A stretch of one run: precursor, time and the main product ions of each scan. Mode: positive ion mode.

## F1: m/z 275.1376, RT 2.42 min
over 25%:
275.138
up to 25%:
113.961	132.062	132.079	216.099	232.099	247.152	253.959	258.121	266.076

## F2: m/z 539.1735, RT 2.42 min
over 25%:
539.171
up to 25%:
149.010	239.103	293.043	319.114	355.067	419.221	420.244	511.181	537.145

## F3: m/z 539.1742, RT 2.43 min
over 25%:
539.172
up to 25%:
137.071	264.137	305.345	346.134	349.190	419.221	478.658	505.694	537.196

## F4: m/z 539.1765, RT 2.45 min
over 25%:
539.174
up to 25%:
201.100	230.114	239.021	243.066	333.171	419.232	428.954	450.940	523.260

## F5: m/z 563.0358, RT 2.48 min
over 25%:
293.013
up to 25%:
141.054	164.000	243.091	290.168	294.013	295.014	311.027	516.548	561.201

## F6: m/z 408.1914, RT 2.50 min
over 25%:
349.183	408.192
up to 25%:
350.186

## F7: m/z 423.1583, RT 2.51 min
over 25%:
421.167	423.157
up to 25%:
189.041	207.053	233.071	291.111	305.159	321.117	363.165	364.166

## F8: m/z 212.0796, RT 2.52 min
over 25%:
212.079
up to 25%:
126.043	139.050	152.057	161.064	163.027	174.074	183.075	189.042	190.066

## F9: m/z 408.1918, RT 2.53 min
over 25%:
349.182	408.191
up to 25%:
350.187

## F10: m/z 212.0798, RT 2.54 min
over 25%:
161.062	183.076	212.080
up to 25%:
139.050	148.057	152.061	163.028	168.054	174.068	181.066

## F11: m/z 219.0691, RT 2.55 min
over 25%:
190.068	219.069
up to 25%:
139.050	140.049	146.040	155.045	159.048	161.065	168.052	181.063

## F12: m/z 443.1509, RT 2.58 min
over 25%:
385.144	443.150
up to 25%:
115.078	133.091	154.124	182.089	278.894	423.137	427.164	441.157

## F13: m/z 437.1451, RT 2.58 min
over 25%:
437.140
up to 25%:
189.044	277.093	349.177	350.186	363.164	379.124	419.204	435.204	435.231

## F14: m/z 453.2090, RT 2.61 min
over 25%:
451.214	453.210
up to 25%:
363.170	383.155	393.208

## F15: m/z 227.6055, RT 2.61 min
over 25%:
145.016	161.063	183.076	189.041	205.091	207.054
up to 25%:
89.058	139.049	163.028	206.091

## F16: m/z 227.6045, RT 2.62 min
over 25%:
145.016	161.064	183.076	205.090	207.053
up to 25%:
89.058	139.054	163.024	189.037	206.096

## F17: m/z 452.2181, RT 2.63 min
over 25%:
393.209	452.217
up to 25%:
394.212

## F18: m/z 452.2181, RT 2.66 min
over 25%:
393.209	452.217
up to 25%:
394.211

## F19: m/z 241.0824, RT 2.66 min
over 25%:
168.052	241.083
up to 25%:
146.041	159.051	161.065	181.062	183.078	190.065	203.073	212.077

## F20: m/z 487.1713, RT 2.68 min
over 25%:
429.170	487.177
up to 25%:
177.050	207.042	397.200	429.238	430.175	443.221	467.178	484.170

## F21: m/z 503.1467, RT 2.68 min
over 25%:
89.057	177.113	198.991	269.028	386.118	403.768	443.209	444.221	456.969	467.171

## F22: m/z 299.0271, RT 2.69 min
over 25%:
184.006	299.029
up to 25%:
89.060	93.033	97.103	120.041	148.049	230.046	260.053	279.243

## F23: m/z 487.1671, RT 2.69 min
over 25%:
429.171	487.174
up to 25%:
103.038	180.102	182.119	295.158	312.005	424.222	430.178	484.268

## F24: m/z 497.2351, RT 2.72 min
over 25%:
495.241
up to 25%:
437.236	497.238

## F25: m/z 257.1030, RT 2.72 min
over 25%:
139.051	147.038	161.065	183.075	227.104	257.103
up to 25%:
89.058	205.013	205.088	207.052

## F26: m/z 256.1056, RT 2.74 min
over 25%:
256.106
up to 25%:
139.050	161.065	163.028	174.072	183.078	189.043	205.093	227.103	233.070

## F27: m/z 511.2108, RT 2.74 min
over 25%:
511.210
up to 25%:
145.015	163.028	207.054	233.067	251.081	277.093	451.213	453.198	509.218

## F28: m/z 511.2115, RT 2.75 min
over 25%:
509.220
up to 25%:
393.209	451.214	452.216	511.218

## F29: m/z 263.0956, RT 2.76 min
over 25%:
263.096
up to 25%:
139.052	146.040	159.046	168.053	181.061	203.075	225.086	234.094	240.094

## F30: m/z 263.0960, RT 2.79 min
over 25%:
263.097
up to 25%:
146.041	159.048	161.063	168.051	190.067	203.076	212.081	225.084	234.095

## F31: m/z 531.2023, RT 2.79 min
over 25%:
473.198	528.294	531.201
up to 25%:
282.070	371.158	474.199	511.192	527.293	528.187	529.301

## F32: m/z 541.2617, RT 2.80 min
over 25%:
541.262
up to 25%:
173.039	219.025	220.848	231.080	326.025	425.169	481.264	483.148	539.266

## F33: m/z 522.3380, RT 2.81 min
over 25%:
89.058	133.085	503.307	504.309	520.333
up to 25%:
177.111	221.136	265.164	505.311	522.339

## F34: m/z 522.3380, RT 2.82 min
over 25%:
89.058	133.084	503.306	520.333
up to 25%:
177.111	221.136	265.162	504.309	505.312	522.335

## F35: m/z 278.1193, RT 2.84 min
over 25%:
278.119
up to 25%:
139.051	146.040	168.052	181.061	183.075	196.086	205.090	227.104	249.115

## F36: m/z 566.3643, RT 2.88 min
over 25%:
89.058	133.085	547.333	564.359
up to 25%:
134.087	177.110	221.137	548.334	549.339	566.363

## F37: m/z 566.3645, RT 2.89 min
over 25%:
89.058	133.085	547.332	564.359
up to 25%:
87.042	177.111	221.137	548.334	549.340	566.365

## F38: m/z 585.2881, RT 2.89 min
over 25%:
583.294	585.289
up to 25%:
286.114	307.083	458.068	463.116	525.294	525.492	527.182	558.020

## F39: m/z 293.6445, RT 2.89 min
over 25%:
145.018	161.062	183.077	189.043	207.051	233.068	249.115	251.079	271.130	277.094

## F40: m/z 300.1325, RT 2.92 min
over 25%:
300.133
up to 25%:
146.043	168.053	183.076	189.039	203.072	205.089	227.105	233.069	249.116

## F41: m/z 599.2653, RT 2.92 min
over 25%:
597.271	599.266
up to 25%:
189.043	233.070	481.260	482.270	539.267	540.276	541.258	597.211

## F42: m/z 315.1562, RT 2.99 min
over 25%:
315.158
up to 25%:
103.072	145.014	166.089	189.044	207.054	233.070	251.081	277.093	293.142

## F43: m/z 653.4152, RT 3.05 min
over 25%:
89.058	133.085	177.110	635.385	636.388	653.415
up to 25%:
87.042	131.069	221.137	650.369

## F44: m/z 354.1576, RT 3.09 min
over 25%:
354.158
up to 25%:
89.056	103.037	124.024	133.081	196.093	221.136	270.119	325.166	352.153

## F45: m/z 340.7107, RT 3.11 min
over 25%:
89.058	102.067	133.085	155.098	177.111
up to 25%:
80.052	87.042	124.079	146.093	221.137

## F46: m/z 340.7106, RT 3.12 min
over 25%:
89.058	133.085	177.112
up to 25%:
80.053	87.042	102.067	111.072	124.079	146.093	155.098

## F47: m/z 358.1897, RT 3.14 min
over 25%:
89.058	103.037	133.084	166.089	188.103
up to 25%:
103.075	151.067	173.079	177.109	195.094

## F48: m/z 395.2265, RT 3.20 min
over 25%:
89.058	133.084	144.076	166.089	177.110
up to 25%:
155.100	188.100	199.126	210.114	221.135

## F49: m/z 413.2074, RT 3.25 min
over 25%:
89.058	413.207
up to 25%:
133.086	155.096	166.089	177.112	199.123	221.136	243.147	410.710

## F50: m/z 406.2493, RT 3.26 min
over 25%:
89.058	133.085	155.099	177.110
up to 25%:
80.053	102.066	124.078	146.092	199.124	221.139

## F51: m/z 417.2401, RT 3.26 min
over 25%:
89.058	133.085	166.089	177.110
up to 25%:
103.038	144.076	155.097	188.103	210.113	221.138

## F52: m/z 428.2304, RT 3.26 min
over 25%:
428.231
up to 25%:
89.057	133.082	144.074	166.088	188.105	210.116	254.139	417.239	425.722

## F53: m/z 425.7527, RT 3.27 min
over 25%:
89.058	103.038	133.084	144.078	166.089	177.111	188.101	210.116	417.238	418.240

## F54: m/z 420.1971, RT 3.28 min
over 25%:
420.197
up to 25%:
89.057	103.037	133.085	144.077	166.089	173.080	188.102	195.092	217.106

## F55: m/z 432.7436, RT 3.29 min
over 25%:
89.057	103.036	133.083	144.074	177.108	188.103	195.090	225.089	424.733	431.188

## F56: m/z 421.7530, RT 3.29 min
over 25%:
89.059	420.197
up to 25%:
102.067	103.037	133.084	151.065	166.087	173.076	177.111	199.128

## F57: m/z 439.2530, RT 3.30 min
over 25%:
89.058	133.085	144.076	166.090	177.112	188.103
up to 25%:
210.116	221.138	232.129	439.249

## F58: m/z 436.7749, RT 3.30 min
over 25%:
89.059	133.085	177.111	221.135	435.221
up to 25%:
166.090	188.100	199.126	210.116	232.129

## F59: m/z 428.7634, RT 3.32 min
over 25%:
89.057	133.083	155.098	177.111	221.136
up to 25%:
87.044	103.035	124.080	146.092	199.128

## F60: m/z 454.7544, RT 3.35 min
over 25%:
87.043	89.058	103.037	103.074	133.082	173.079	177.113	188.100	195.090	239.118

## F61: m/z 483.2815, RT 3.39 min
over 25%:
89.057	133.084	144.077	166.088	177.110	210.117
up to 25%:
87.044	188.102	221.134	254.141

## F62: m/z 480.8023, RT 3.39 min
over 25%:
89.058	133.085	144.076	166.089	177.111	188.102	479.247
up to 25%:
221.135	232.130	243.152

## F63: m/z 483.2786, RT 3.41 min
over 25%:
89.058	133.085	144.077	166.088	177.109	188.102	232.126
up to 25%:
210.114	221.138	254.141

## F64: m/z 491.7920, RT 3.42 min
over 25%:
89.057	133.083	144.076	177.111	188.103	232.128	243.152	254.143	483.277	483.784

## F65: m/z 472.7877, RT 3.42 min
over 25%:
89.057	133.085	177.113	265.165
up to 25%:
87.042	103.038	124.080	155.099	199.125	243.154

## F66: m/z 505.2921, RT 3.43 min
over 25%:
89.058	133.084	144.077	166.089	177.111	188.103	210.115	221.137	232.127
up to 25%:
254.145

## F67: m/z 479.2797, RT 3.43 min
over 25%:
80.056	87.042	89.056	103.039	124.078	133.084	146.092	155.098	177.109	221.135

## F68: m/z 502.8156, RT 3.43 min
over 25%:
89.058	133.085	177.110	501.260
up to 25%:
144.074	166.090	188.103	199.127	210.115	276.154

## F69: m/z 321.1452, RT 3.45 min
over 25%:
321.145
up to 25%:
136.070	148.074	166.084	167.088	176.065	194.082	231.146	301.154	319.168

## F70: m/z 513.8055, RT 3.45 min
over 25%:
89.059	133.085	166.088	177.113	188.104	254.145	505.295	505.803
up to 25%:
232.131	276.148

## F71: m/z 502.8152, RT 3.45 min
over 25%:
89.058	133.083	144.076	177.111	188.102	501.258
up to 25%:
103.036	166.092	221.138	232.130

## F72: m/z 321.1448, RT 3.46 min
over 25%:
321.147
up to 25%:
124.074	136.076	148.074	166.083	178.084	194.080	273.158	301.141	303.165

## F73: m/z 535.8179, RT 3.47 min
over 25%:
89.057	133.085	166.091	177.110	188.101	524.825	527.307	527.802	535.819
up to 25%:
232.129

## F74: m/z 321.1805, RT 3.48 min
over 25%:
108.078	126.090	136.075	150.089	168.100	178.085	196.095	275.173	303.169	321.182

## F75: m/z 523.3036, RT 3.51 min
over 25%:
89.058	103.038	131.068	133.082	177.110	199.124	221.138
up to 25%:
80.055	90.063	102.066

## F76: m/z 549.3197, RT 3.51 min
over 25%:
89.058	133.084	166.089	177.111	188.102	210.114
up to 25%:
144.076	221.138	232.127	549.321

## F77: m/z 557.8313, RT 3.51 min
over 25%:
89.058	133.085	177.110	254.147	549.316	549.810	557.831
up to 25%:
188.103	546.844	550.322

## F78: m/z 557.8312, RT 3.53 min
over 25%:
89.058	133.084	166.087	177.109	549.323	549.814	557.828
up to 25%:
188.101	221.140	546.842

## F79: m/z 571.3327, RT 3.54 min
over 25%:
89.059	133.085	177.110	188.103	210.116	221.138	232.130	254.143
up to 25%:
144.075	571.333

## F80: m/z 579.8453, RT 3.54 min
over 25%:
89.058	133.085	571.335	571.836	579.845
up to 25%:
210.115	221.140	276.156	568.857	569.357

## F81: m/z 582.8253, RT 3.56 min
over 25%:
133.084	582.823
up to 25%:
89.058	177.113	232.129	254.145	571.340	571.848	579.842	580.345

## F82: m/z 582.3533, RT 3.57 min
over 25%:
89.058	133.084	155.099	177.111	221.138	243.147	579.847
up to 25%:
265.164	571.327	580.346

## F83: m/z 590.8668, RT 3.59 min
over 25%:
89.058	133.084	177.111	221.137	589.314
up to 25%:
144.075	243.154	254.140	384.665	582.357

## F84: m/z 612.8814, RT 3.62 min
over 25%:
89.058	133.085	177.112	221.135	344.171	468.251	593.329	611.336
up to 25%:
166.092	594.341

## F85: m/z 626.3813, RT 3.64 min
over 25%:
89.058	133.085	623.032
up to 25%:
177.111	199.125	221.136	243.149	265.164	623.869	624.033

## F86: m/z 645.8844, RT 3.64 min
over 25%:
89.058	133.084	645.889
up to 25%:
166.089	177.111	221.138	637.369	637.876	643.401	643.916

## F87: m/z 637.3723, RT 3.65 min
over 25%:
89.058	133.085	177.109	188.101	232.128	254.142	634.904
up to 25%:
210.116	221.133	633.835

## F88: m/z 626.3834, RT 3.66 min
over 25%:
623.031	624.033
up to 25%:
80.052	89.057	133.084	168.102	177.111	221.138	323.165	541.005

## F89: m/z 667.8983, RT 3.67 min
over 25%:
89.060	133.084	659.379	667.901
up to 25%:
144.076	177.114	199.092	210.119	659.887	665.941

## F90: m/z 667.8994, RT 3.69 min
over 25%:
87.042	89.060	133.086	177.110	221.133	243.151	265.160	665.931	667.896
up to 25%:
659.378

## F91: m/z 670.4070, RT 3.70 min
over 25%:
80.053	89.059	133.084	177.112	221.136	667.899	668.407
up to 25%:
199.125	243.155	659.897

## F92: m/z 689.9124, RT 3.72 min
over 25%:
89.059	133.084	177.109	243.153	687.441	689.920
up to 25%:
146.092	178.113	186.114	441.269

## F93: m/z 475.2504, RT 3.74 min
over 25%:
89.058	102.066	124.079	133.086	155.099	177.115	475.252
up to 25%:
80.053	87.042	221.141

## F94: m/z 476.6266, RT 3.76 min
over 25%:
89.058	124.079	133.084	146.095	155.097	177.107	199.127	461.253
up to 25%:
80.054	103.040

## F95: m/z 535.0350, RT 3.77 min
over 25%:
302.988	348.974	535.038
up to 25%:
89.057	133.084	183.946	188.074	349.986	513.612	533.047

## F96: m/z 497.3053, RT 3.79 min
over 25%:
89.059	133.085	177.111	215.129	221.136
up to 25%:
80.052	166.087	210.113	303.172	397.333

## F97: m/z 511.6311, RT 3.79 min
over 25%:
89.058	133.083	166.090	177.110	215.127
up to 25%:
80.054	102.067	155.100	210.115	479.289

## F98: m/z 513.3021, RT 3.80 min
over 25%:
89.058	124.079	133.083	177.111	188.103	215.127
up to 25%:
80.054	144.076	166.085	265.158

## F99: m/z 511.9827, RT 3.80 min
over 25%:
89.058	124.077	133.084	166.089	215.125	221.140	232.125
up to 25%:
144.077	181.063	210.113

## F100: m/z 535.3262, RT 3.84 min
over 25%:
89.059	124.080	133.084	177.111	221.138
up to 25%:
80.053	102.066	155.096	243.161	533.260

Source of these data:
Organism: Homo sapiens
Acquired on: maXis
Preparation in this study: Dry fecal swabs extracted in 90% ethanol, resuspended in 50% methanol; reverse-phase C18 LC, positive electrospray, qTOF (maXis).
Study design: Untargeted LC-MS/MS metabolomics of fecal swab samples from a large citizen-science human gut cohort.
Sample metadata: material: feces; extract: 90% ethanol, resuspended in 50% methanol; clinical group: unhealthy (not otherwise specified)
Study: AmericanGut3K dataset
